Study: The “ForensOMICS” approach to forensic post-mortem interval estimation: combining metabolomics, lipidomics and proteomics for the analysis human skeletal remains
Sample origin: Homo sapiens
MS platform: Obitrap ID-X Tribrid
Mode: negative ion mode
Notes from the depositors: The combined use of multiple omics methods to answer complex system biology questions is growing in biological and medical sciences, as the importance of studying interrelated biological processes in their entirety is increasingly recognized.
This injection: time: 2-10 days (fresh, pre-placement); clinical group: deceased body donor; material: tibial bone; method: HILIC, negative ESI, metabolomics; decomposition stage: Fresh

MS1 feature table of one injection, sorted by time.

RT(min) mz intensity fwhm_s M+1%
2.80 374.290 5.6e4 5 -
2.80 882.635 5.4e4 11 -
2.80 656.440 5.0e4 11 -
2.80 766.305 4.7e4 6 -
2.80 834.291 4.5e4 4 -
2.80 684.426 4.4e4 7 -
2.80 887.584 4.3e4 6 -
2.80 495.313 3.9e4 4 -
2.80 907.651 3.9e4 8 -
2.80 696.433 3.9e4 16 -
2.80 440.337 3.8e4 4 -
2.81 805.544 9.7e4 10 49
2.81 889.601 8.1e4 15 62
2.81 710.291 6.1e4 6 -
2.81 529.336 5.5e4 4 -
2.81 699.501 5.4e4 8 -
2.81 713.478 4.2e4 5 -
2.82 403.287 2.1e5 10 26
2.82 693.492 2.0e5 12 48
2.82 807.559 2.0e5 12 52
2.82 657.455 1.5e5 10 58
2.82 691.477 1.3e5 13 45
2.82 511.174 1.3e5 13 -
2.82 494.358 1.0e5 9 39
2.82 877.601 9.8e4 10 -
2.82 819.559 9.5e4 23 -
2.82 507.120 9.2e4 12 -
2.82 867.578 9.0e4 10 -
2.82 864.587 8.3e4 19 -
2.82 725.518 8.2e4 9 -
2.82 591.364 8.1e4 6 -
2.82 536.197 7.9e4 15 -
2.82 893.594 7.8e4 13 -
2.82 769.544 7.1e4 23 -
2.82 739.460 6.9e4 11 -
2.82 891.577 6.9e4 7 63
2.82 374.130 6.8e4 3 -
2.82 469.127 6.4e4 12 -
2.82 908.296 6.3e4 5 -
2.82 757.468 6.1e4 11 -
2.82 372.065 6.0e4 7 -
2.82 753.548 6.0e4 10 -
2.82 679.441 5.5e4 14 68
2.82 445.083 5.4e4 5 -
2.82 540.365 5.4e4 4 -
2.82 1111.003 4.9e4 4 -
2.82 643.404 4.8e4 5 -
2.82 989.689 4.6e4 5 -
2.82 977.651 4.6e4 6 -
2.82 791.493 4.6e4 9 -
2.82 1015.668 4.4e4 13 -
2.82 778.278 4.3e4 5 -
2.82 649.370 4.2e4 12 -
2.82 483.367 4.1e4 5 -
2.82 806.624 4.0e4 14 -
2.82 409.289 3.9e4 5 -
2.83 854.604 2.3e5 10 44
2.83 601.393 2.1e5 6 -
2.83 707.471 2.0e5 22 -
2.83 821.612 1.8e5 13 -
2.83 569.335 1.6e5 11 -
2.83 649.442 1.2e5 7 -
2.83 439.282 1.1e5 9 -
2.83 743.491 1.1e5 9 -
2.83 660.398 1.0e5 16 -
2.83 613.393 1.0e5 8 -
2.83 796.563 9.4e4 12 -
2.83 537.487 8.7e4 5 -
2.83 843.580 8.2e4 9 67
2.83 353.162 7.8e4 5 -
2.83 881.631 7.3e4 10 -
2.83 895.571 6.5e4 9 -
2.83 381.335 5.8e4 5 -
2.83 705.456 5.8e4 12 -
2.83 732.441 5.6e4 13 -
2.83 993.683 5.6e4 13 -
2.83 1018.685 5.1e4 9 -
2.83 533.289 4.8e4 6 -
2.83 375.256 4.8e4 8 -
2.83 1003.670 4.7e4 19 -
2.83 835.554 4.6e4 6 -
2.83 693.456 4.4e4 9 -
2.83 965.690 4.4e4 5 -
2.83 715.531 4.4e4 9 -
2.83 886.592 4.2e4 12 -
2.83 911.646 4.0e4 7 -
2.84 594.376 2.4e5 6 38
2.84 833.575 2.3e5 14 52
2.84 879.578 2.3e5 7 66
2.84 481.329 2.2e5 9 -
2.84 379.278 1.6e5 9 -
2.84 1053.702 1.1e5 9 -
2.84 471.378 1.0e5 4 -
2.84 823.554 1.0e5 8 -
2.84 483.327 9.1e4 9 40
2.84 499.362 9.0e4 6 -
2.84 527.288 8.9e4 9 -
2.84 841.564 8.0e4 11 78
2.84 877.561 6.8e4 12 -
2.84 1005.684 6.8e4 11 -
2.84 870.597 6.6e4 9 -
2.84 615.409 6.3e4 6 -
2.84 765.477 6.2e4 10 -
2.84 896.573 6.0e4 9 -
2.84 618.351 6.0e4 13 -
2.84 838.573 5.7e4 6 -
2.84 556.383 5.5e4 3 -
2.84 423.143 5.3e4 4 -
2.84 603.406 4.8e4 6 -
2.84 736.504 4.5e4 13 -
2.85 676.462 2.1e5 9 -
2.85 544.383 1.5e5 6 35
2.85 1037.708 1.4e5 9 -
2.85 849.568 1.2e5 9 73
2.85 691.535 1.1e5 10 55
2.85 866.604 9.2e4 40 -
2.85 831.559 9.1e4 10 -
2.85 650.446 8.5e4 6 -
2.85 557.367 8.0e4 7 -
2.85 422.111 8.0e4 9 -
2.85 545.314 7.8e4 9 -
2.85 1033.678 7.0e4 13 -
2.85 754.513 6.7e4 7 -
2.85 799.554 6.5e4 7 -
2.85 721.449 6.5e4 11 -
2.85 749.480 6.3e4 5 60
2.85 377.299 5.8e4 4 -
2.85 947.564 5.8e4 5 -
2.85 883.648 5.6e4 9 67
2.85 894.595 5.4e4 4 -
2.85 614.426 5.1e4 4 -
2.85 470.357 5.0e4 5 -
2.85 764.576 4.9e4 13 -
2.85 991.706 4.6e4 20 -
2.85 995.699 4.6e4 10 -
2.85 775.180 4.5e4 5 -
2.85 1049.671 4.4e4 9 -
2.85 961.658 4.4e4 20 -
2.85 931.611 4.4e4 7 -
2.85 543.351 4.2e4 4 -
2.85 909.627 4.2e4 3 -
2.86 859.589 8.9e4 15 67
2.86 1051.686 8.1e4 13 -
2.86 606.321 7.2e4 10 -
2.86 783.485 7.0e4 10 -
2.86 411.268 6.8e4 10 -
2.86 647.427 4.9e4 9 -
2.86 494.150 4.8e4 35 -
2.86 951.675 4.7e4 8 -
2.86 534.354 4.0e4 5 -
2.86 775.534 3.9e4 24 -
2.87 395.264 1.1e5 10 -
2.87 863.584 9.9e4 42 -
2.87 617.381 8.7e4 9 -
2.87 805.621 8.1e4 9 -
2.87 767.491 7.2e4 9 -
2.87 1009.672 6.7e4 13 -
2.87 1054.705 6.3e4 13 -
2.87 773.486 5.9e4 15 -
2.87 545.367 5.9e4 9 -
2.87 441.279 5.4e4 11 -
2.87 751.533 4.8e4 17 -
2.87 591.461 4.5e4 10 -
2.87 868.581 4.4e4 32 -
2.87 547.180 4.4e4 6 -
2.88 905.594 2.2e5 6 52
2.88 570.399 1.9e5 8 26
2.88 669.492 1.8e5 11 44
2.88 716.457 1.8e5 7 -
2.88 705.492 1.2e5 12 -
2.88 697.448 1.2e5 10 -
2.88 674.448 1.2e5 11 -
2.88 862.608 9.4e4 12 -
2.88 723.465 8.9e4 14 -
2.88 873.578 8.7e4 4 71
2.88 618.384 8.1e4 11 -
2.88 753.474 7.7e4 9 48
2.88 537.320 6.5e4 7 -
2.88 615.166 5.7e4 6 -
2.88 377.243 5.3e4 10 -
2.88 397.087 5.2e4 10 -
2.88 979.669 5.1e4 12 -
2.88 779.490 5.0e4 14 -
2.88 758.468 5.0e4 14 -
2.88 671.429 5.0e4 15 -
2.88 820.561 4.9e4 37 -
2.88 925.580 4.8e4 13 -
2.88 583.213 4.5e4 10 -
2.88 671.471 4.0e4 6 -
2.89 684.473 2.3e5 10 -
2.89 717.469 1.8e5 10 61
2.89 677.459 1.7e5 9 40
2.89 744.489 1.5e5 9 45
2.89 405.302 1.3e5 13 -
2.89 739.534 9.7e4 12 -
2.89 590.280 8.7e4 6 -
2.89 895.648 7.6e4 10 62
2.89 379.177 7.5e4 5 -
2.89 900.604 6.2e4 6 -
2.89 1034.680 6.2e4 13 -
